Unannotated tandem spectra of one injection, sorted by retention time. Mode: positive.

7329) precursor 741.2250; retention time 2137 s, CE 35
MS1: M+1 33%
mass:
287.0639,432.9901,578.5934,579.2042,595.0581
relative abundance:
837,999,23,129,87

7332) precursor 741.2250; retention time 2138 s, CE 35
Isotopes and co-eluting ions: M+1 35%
mass:
287.0892,329.1921,433.0127,579.0035,595.2578
relative abundance:
860,21,999,157,74

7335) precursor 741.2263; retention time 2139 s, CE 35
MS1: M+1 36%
mass:
287.1010,433.0213,579.0353,595.1173
relative abundance:
860,999,159,84

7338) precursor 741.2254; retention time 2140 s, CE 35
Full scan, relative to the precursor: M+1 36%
mass:
287.0658,329.1964,433.0452,579.0107,595.0199
relative abundance:
857,20,999,177,96

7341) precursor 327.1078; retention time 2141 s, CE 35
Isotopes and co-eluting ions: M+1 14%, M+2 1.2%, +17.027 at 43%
mass:
177.0345,283.2205,309.2003
relative abundance:
999,122,32

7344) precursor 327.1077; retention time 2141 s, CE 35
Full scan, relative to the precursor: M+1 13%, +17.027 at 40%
mass:
177.1550,283.1509,309.1593
relative abundance:
999,141,31

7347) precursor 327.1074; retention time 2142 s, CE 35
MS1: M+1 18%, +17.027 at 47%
mass:
177.0317,283.1742,309.0404
relative abundance:
999,100,32

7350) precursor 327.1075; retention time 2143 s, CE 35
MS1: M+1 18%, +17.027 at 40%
mass:
177.0225,283.1753,309.1735
relative abundance:
999,107,29

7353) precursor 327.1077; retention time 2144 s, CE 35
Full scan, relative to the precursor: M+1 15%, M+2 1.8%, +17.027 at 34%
mass:
177.0733,283.1782,309.1079
relative abundance:
999,146,32

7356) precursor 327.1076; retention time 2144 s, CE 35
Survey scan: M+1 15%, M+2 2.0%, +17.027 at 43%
mass:
177.0716,283.2029,309.0604
relative abundance:
999,175,36

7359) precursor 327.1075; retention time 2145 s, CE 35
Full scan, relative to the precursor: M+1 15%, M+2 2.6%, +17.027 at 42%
mass:
177.0654,283.1601,309.1141
relative abundance:
999,192,43

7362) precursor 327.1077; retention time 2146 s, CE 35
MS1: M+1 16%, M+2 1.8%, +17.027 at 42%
mass:
177.0365,283.1523,309.1204
relative abundance:
999,213,32

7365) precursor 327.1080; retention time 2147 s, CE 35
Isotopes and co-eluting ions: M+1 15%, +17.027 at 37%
mass:
177.0507,283.1086,309.2042
relative abundance:
999,270,38

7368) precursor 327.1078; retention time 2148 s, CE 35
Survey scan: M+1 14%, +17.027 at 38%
mass:
177.0525,283.1941,309.2264
relative abundance:
999,397,42

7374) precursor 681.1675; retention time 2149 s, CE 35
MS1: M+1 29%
mass:
287.0222,288.0518,329.0706,432.9904,434.1087,517.0494,534.9792,536.1200
relative abundance:
999,123,21,788,147,28,181,32

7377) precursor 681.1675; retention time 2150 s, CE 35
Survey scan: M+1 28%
mass:
287.1156,288.0861,329.1836,433.0279,434.0382,517.0931,534.9821,535.9744
relative abundance:
999,119,22,739,113,29,160,28

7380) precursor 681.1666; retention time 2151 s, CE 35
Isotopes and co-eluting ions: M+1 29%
mass:
287.0876,288.2133,329.1928,433.0393,434.0672,517.0964,534.9731,536.0881
relative abundance:
999,133,26,814,130,30,153,30

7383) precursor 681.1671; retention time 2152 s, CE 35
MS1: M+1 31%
mass:
287.1002,288.1746,433.0492,434.0623,517.0907,534.9616,536.0638
relative abundance:
999,122,805,138,30,162,29

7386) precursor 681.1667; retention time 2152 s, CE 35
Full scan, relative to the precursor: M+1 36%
mass:
287.0982,288.1968,329.2198,433.0580,434.0813,517.1320,534.9701
relative abundance:
999,128,24,816,154,29,162

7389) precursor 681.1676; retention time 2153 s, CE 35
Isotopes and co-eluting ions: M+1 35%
mass:
287.1022,288.2065,329.0886,432.9935,433.9850,517.0679,534.9620,536.1013
relative abundance:
999,155,23,787,146,26,190,34

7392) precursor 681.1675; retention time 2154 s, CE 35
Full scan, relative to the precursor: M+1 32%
mass:
287.0652,288.1832,432.9933,433.9987,517.0083,535.0349,536.0110
relative abundance:
999,136,775,140,25,159,33

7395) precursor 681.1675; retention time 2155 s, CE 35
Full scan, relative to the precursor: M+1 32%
mass:
287.0146,288.0404,329.0507,433.0073,434.0991,517.0151,534.9755,536.0717
relative abundance:
999,141,30,798,127,27,169,37

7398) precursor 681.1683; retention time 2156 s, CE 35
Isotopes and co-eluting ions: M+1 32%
mass:
287.0558,288.1322,329.0993,433.0134,434.0653,517.0998,534.9501,535.9271
relative abundance:
999,137,25,816,146,29,142,28

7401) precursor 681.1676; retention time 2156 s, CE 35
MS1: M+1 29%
mass:
287.0774,288.1702,329.1794,432.9793,433.9537,517.0529,535.0076,535.9379
relative abundance:
999,130,30,777,130,25,149,32

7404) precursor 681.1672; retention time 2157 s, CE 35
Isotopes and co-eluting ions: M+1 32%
mass:
287.0698,288.1879,329.1564,433.0638,434.0304,517.2062,534.9943,536.1298
relative abundance:
999,127,21,853,153,29,150,25

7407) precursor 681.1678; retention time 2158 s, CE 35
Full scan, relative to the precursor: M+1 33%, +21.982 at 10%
mass:
287.0833,288.1167,329.1810,433.0588,434.0824,517.1416,534.9719,536.0796
relative abundance:
999,104,22,752,130,22,133,30

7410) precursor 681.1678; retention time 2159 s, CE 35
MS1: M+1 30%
mass:
287.0347,288.0279,329.0746,433.0065,434.0589,517.2001,535.0110,536.0853
relative abundance:
999,119,24,816,127,36,174,31

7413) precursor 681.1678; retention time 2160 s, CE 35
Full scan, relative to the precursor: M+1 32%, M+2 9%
mass:
287.0730,288.0530,432.9786,433.9783,517.2102,534.9708,536.1157
relative abundance:
999,131,737,129,25,158,32

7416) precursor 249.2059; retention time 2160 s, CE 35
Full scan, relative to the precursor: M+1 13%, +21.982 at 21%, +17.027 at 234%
mass:
101.0047,115.1322,117.1295,173.0024,174.0978,175.0228,231.0550
relative abundance:
47,274,105,999,51,61,41

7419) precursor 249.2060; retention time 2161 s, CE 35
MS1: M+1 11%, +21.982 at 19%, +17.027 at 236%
mass:
101.1132,115.0234,117.0045,173.0259,175.1592,231.1253
relative abundance:
64,320,116,999,45,51

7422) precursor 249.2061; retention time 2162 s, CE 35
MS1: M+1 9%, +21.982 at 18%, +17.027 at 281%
mass:
101.1026,114.9720,117.0941,173.0176,174.0060,175.0848,231.1803
relative abundance:
45,332,122,999,41,58,47

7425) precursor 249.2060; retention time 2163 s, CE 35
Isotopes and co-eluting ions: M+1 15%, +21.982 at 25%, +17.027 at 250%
mass:
101.0672,115.0158,117.1261,173.0184,175.1091,231.0128
relative abundance:
50,314,111,999,52,43

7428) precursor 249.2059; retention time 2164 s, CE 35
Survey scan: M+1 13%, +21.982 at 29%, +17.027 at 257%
mass:
115.0013,117.1428,172.9803,173.9933,175.0770,231.0230
relative abundance:
370,127,999,46,58,40

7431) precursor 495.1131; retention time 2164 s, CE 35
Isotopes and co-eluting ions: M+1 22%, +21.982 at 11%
mass:
333.1165,334.2327
relative abundance:
999,65

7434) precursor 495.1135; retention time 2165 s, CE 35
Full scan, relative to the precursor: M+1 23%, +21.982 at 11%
mass:
333.0477,334.1387
relative abundance:
999,51

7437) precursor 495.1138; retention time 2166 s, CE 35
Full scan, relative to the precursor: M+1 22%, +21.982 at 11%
mass:
333.0895,334.0903
relative abundance:
999,55

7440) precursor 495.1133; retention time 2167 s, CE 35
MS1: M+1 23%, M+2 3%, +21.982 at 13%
mass:
333.1017,334.0242
relative abundance:
999,44

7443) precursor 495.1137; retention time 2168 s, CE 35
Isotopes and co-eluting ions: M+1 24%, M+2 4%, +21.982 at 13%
mass:
333.0853,334.1202
relative abundance:
999,51

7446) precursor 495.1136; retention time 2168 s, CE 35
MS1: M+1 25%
mass:
333.0781,334.1772
relative abundance:
999,38

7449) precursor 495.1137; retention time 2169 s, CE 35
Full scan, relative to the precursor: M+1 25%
mass:
333.0881,334.0680
relative abundance:
999,51

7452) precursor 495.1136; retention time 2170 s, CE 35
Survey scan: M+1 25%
mass:
333.0785,334.1586
relative abundance:
999,50

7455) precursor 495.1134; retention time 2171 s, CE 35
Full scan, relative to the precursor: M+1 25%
mass:
333.1246,334.0897
relative abundance:
999,55

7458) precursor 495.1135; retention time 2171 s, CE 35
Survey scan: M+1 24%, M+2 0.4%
mass:
333.0591,334.0670
relative abundance:
999,52

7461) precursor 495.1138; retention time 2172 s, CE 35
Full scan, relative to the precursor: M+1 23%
mass:
333.0616,334.1048
relative abundance:
999,46

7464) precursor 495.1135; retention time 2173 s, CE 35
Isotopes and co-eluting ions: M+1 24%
mass:
333.0815,334.1509
relative abundance:
999,44

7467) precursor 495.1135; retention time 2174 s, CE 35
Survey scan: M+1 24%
mass:
333.0881,334.1053
relative abundance:
999,43

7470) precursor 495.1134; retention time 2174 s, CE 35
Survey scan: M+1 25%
mass:
333.0599,334.0878
relative abundance:
999,52

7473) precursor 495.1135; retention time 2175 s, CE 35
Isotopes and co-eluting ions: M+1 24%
mass:
333.1167,334.1495
relative abundance:
999,49

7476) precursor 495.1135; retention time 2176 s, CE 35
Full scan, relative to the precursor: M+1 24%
mass:
333.0720,334.0966
relative abundance:
999,65

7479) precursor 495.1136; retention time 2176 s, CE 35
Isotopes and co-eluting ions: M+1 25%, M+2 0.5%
mass:
333.0627,334.0932
relative abundance:
999,57

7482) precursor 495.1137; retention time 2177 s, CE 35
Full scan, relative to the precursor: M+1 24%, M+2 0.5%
mass:
333.0744,334.1912
relative abundance:
999,56

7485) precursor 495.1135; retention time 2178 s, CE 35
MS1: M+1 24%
mass:
333.0793,334.0881
relative abundance:
999,43

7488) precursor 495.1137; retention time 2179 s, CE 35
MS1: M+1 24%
mass:
333.1107,334.1611
relative abundance:
999,51

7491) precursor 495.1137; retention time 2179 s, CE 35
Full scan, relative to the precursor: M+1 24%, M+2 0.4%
mass:
333.0935,334.0930
relative abundance:
999,31

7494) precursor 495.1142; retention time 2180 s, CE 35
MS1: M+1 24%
mass:
333.0889,334.0854
relative abundance:
999,45

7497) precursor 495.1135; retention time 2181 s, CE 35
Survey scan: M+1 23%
mass:
333.0748,334.0927
relative abundance:
999,49

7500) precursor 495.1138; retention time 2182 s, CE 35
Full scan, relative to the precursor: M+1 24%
mass:
333.1189,334.1790
relative abundance:
999,46

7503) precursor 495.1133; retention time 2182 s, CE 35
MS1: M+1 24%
mass:
333.0956,334.2020
relative abundance:
999,50

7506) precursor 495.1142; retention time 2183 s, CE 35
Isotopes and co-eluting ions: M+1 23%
mass:
333.0746,334.1596
relative abundance:
999,54

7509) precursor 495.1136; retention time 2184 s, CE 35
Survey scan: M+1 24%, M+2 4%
mass:
333.1261,334.0987
relative abundance:
999,51

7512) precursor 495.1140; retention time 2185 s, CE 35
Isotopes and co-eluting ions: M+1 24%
mass:
333.1020,334.1163
relative abundance:
999,46

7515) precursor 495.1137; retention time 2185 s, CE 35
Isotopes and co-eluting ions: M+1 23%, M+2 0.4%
mass:
333.0808,334.1891
relative abundance:
999,49

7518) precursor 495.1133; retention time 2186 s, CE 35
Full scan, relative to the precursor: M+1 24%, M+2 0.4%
mass:
333.1023,334.1106
relative abundance:
999,48

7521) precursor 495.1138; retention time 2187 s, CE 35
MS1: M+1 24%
mass:
333.0587,334.1099
relative abundance:
999,53

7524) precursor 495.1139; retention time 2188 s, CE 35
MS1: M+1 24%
mass:
333.0341,334.1028
relative abundance:
999,66

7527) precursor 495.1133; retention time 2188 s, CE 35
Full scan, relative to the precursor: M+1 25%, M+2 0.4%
mass:
333.1046,334.1298
relative abundance:
999,51

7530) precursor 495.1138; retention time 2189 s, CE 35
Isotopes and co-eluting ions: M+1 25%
mass:
333.1089,334.0730
relative abundance:
999,53

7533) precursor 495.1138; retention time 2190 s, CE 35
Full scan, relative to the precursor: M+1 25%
mass:
333.0702,334.1075
relative abundance:
999,42

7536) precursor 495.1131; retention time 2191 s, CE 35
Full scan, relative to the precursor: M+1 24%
mass:
333.0980,334.1082
relative abundance:
999,35

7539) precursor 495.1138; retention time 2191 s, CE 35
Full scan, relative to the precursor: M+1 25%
mass:
333.0817,334.1835
relative abundance:
999,42

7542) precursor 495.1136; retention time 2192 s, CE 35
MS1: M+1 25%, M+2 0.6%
mass:
333.1195,334.1920
relative abundance:
999,40

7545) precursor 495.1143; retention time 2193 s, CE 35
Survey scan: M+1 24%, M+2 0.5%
mass:
333.0894,334.1247
relative abundance:
999,44

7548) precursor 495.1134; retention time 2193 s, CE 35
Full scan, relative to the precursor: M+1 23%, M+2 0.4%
mass:
333.1299,334.1602
relative abundance:
999,35

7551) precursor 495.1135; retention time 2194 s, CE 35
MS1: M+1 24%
mass:
333.0708,334.1040
relative abundance:
999,41

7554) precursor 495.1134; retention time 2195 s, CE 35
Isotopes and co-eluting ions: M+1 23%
mass:
333.0953,334.1006
relative abundance:
999,50

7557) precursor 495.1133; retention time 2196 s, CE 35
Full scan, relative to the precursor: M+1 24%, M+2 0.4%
mass:
333.0789,334.0206
relative abundance:
999,49

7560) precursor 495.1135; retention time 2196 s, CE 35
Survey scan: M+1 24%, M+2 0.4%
mass:
333.1152,334.0583
relative abundance:
999,50

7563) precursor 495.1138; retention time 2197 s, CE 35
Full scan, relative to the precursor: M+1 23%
mass:
333.0742,334.1193
relative abundance:
999,41

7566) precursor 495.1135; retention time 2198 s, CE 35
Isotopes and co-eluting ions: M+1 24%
mass:
333.1230,334.1618
relative abundance:
999,59

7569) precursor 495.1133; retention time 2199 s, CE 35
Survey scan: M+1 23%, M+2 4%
mass:
333.1089,334.1575
relative abundance:
999,62

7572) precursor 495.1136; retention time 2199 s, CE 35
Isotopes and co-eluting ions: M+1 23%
mass:
333.0531,334.1827
relative abundance:
999,43

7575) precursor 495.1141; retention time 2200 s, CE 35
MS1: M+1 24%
mass:
333.1157,334.0556
relative abundance:
999,54

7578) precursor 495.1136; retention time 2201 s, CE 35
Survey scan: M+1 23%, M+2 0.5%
mass:
333.0872,334.1704
relative abundance:
999,42

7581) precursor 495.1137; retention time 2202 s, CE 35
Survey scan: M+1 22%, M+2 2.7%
mass:
333.0697,334.1989
relative abundance:
999,45

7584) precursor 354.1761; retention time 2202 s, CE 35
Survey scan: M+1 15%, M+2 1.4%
mass:
105.0642,126.9877,230.9673,231.9903,249.0506,301.0043,302.1472,318.2722,318.9375,319.8716
relative abundance:
40,55,400,33,148,314,33,119,999,77

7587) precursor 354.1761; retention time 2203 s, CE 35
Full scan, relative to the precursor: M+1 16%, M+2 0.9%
mass:
105.0989,127.0845,230.9414,232.0272,249.0491,300.9995,302.0981,318.7843,319.9968
relative abundance:
31,64,387,28,121,296,45,999,75

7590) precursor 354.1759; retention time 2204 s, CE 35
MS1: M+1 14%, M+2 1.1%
mass:
105.0060,127.0580,230.9567,231.9262,248.8551,301.0433,301.9633,318.8093,319.9790
relative abundance:
34,71,395,33,152,294,35,999,90

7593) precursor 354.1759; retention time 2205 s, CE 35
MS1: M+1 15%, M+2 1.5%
mass:
105.0905,127.0487,230.9832,232.0199,249.0357,300.9501,302.0501,318.3594,318.9617,319.9512
relative abundance:
42,60,428,35,164,335,36,162,999,72

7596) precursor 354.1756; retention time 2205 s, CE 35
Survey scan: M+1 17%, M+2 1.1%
mass:
105.0775,127.0657,230.9673,232.0976,249.0581,300.9745,302.1322,318.2850,318.9409,320.0383
relative abundance:
40,56,470,27,132,316,41,107,999,53

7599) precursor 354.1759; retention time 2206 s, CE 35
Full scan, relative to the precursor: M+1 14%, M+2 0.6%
mass:
105.0383,127.1356,231.0029,232.0623,248.9216,301.0146,302.2088,318.8047,319.9147
relative abundance:
28,45,403,34,164,282,31,999,89

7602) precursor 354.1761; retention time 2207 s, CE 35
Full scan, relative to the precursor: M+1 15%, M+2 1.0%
mass:
105.0922,127.1098,230.9446,232.0644,248.9719,300.9974,302.0607,318.2888,318.8950,319.9557
relative abundance:
35,65,422,32,133,314,31,137,999,99

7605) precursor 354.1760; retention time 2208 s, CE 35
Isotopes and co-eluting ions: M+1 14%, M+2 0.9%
mass:
105.0542,127.0762,230.9953,232.0720,248.9795,301.0013,302.0928,318.2256,318.9361,319.9813
relative abundance:
40,56,456,44,152,302,37,180,999,66

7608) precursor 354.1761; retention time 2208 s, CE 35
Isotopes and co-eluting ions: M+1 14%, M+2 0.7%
mass:
105.0987,127.1133,230.9602,232.0525,248.9196,300.9918,302.0146,318.8214,319.8920
relative abundance:
29,54,394,28,134,315,36,999,82

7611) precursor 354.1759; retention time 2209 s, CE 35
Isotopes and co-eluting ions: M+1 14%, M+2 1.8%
mass:
105.1079,127.0149,230.9414,231.9107,249.0490,301.0072,302.1323,318.8057,319.9496
relative abundance:
35,62,410,30,136,296,32,999,93

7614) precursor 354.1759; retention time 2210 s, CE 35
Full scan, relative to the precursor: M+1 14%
mass:
105.0834,127.0099,230.9979,232.0640,248.8172,301.0218,302.0280,318.8348,320.0355
relative abundance:
31,64,371,26,159,273,22,999,62

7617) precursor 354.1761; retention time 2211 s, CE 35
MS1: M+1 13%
mass:
105.0241,127.0460,230.9221,232.0418,248.9801,301.0059,302.1099,318.3058,318.9776,320.0567
relative abundance:
39,63,480,49,160,348,44,219,999,100

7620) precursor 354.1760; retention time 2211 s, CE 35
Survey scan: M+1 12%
mass:
105.0906,127.1348,230.9178,231.9138,248.2765,249.0087,300.9623,301.9759,318.8594,319.9675
relative abundance:
44,70,434,31,21,149,304,31,999,89

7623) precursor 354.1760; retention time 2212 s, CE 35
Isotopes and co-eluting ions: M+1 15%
mass:
127.0393,230.9686,232.0963,249.0440,300.9941,302.1128,318.8643,319.8958
relative abundance:
58,387,29,128,305,27,999,54

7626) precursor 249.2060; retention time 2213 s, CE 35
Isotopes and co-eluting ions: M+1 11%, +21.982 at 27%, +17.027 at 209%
mass:
101.0613,115.0003,117.0447,173.0223,174.1457,175.0948,231.1113
relative abundance:
59,330,134,999,47,60,52

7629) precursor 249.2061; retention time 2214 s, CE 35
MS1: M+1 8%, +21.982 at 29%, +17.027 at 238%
mass:
101.0522,114.9952,173.0090,174.1111,175.0302,191.0264,231.0524
relative abundance:
43,309,999,46,66,22,51

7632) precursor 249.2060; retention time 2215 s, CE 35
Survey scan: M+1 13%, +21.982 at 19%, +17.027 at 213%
mass:
101.0219,114.9715,117.0404,172.9747,175.1835,231.0379
relative abundance:
67,322,130,999,47,53

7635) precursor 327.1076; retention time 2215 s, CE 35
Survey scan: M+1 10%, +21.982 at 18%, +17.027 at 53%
mass:
177.0193,283.2551,309.0695
relative abundance:
999,312,38

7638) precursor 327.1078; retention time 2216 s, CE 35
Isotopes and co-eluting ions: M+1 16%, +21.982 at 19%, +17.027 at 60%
mass:
177.0434,283.1210,309.0361
relative abundance:
999,249,35

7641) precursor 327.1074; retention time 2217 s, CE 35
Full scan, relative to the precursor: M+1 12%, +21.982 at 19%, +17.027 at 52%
mass:
177.0162,283.1835,309.1256
relative abundance:
999,256,36

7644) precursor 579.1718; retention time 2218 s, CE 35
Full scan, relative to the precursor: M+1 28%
mass:
287.0717,433.0345,434.0414
relative abundance:
92,999,32

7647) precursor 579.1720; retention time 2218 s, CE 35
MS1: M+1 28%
mass:
287.0967,433.0274,434.1539
relative abundance:
89,999,32

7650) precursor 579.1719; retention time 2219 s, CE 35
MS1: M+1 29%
mass:
287.0748,432.9671,433.9644
relative abundance:
95,999,38

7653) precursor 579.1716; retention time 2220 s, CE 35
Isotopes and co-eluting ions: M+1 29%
mass:
287.0359,433.0184,433.9534
relative abundance:
92,999,48

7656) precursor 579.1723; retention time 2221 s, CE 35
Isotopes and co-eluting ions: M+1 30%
mass:
287.0824,433.0012,433.9601
relative abundance:
90,999,48

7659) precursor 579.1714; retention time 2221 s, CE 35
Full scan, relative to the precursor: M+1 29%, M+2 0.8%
mass:
287.1415,433.0078,434.0852
relative abundance:
90,999,49

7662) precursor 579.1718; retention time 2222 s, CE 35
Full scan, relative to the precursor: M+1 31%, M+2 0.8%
mass:
287.0082,433.0027,433.9942
relative abundance:
92,999,37

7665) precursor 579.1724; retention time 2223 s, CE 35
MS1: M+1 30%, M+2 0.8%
mass:
287.0470,432.9842,433.9808
relative abundance:
88,999,51

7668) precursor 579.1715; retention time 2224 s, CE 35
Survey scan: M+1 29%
mass:
287.1694,433.0090,434.0327
relative abundance:
90,999,55

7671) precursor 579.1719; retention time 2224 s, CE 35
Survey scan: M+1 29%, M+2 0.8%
mass:
287.0654,432.9851,433.9513
relative abundance:
95,999,31

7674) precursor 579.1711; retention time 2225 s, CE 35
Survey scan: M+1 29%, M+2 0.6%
mass:
287.1741,432.9828,433.9594
relative abundance:
90,999,39

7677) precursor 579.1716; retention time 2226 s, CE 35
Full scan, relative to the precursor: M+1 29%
mass:
287.0722,433.0409,434.1330
relative abundance:
93,999,24

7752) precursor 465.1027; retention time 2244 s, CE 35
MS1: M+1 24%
mass:
303.0782,304.2156
relative abundance:
999,58

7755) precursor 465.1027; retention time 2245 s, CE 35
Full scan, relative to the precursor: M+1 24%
mass:
303.0457,304.1697
relative abundance:
999,32

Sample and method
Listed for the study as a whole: Lotus japonicus, blank sample
Acquired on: LTQ-FT (Thermo Fisher Scientific)
Sample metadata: tissue: flower; ecotype: MG-20; organism: Lotus japonicus
Study: Lotus japonicus flower metabolite analysis
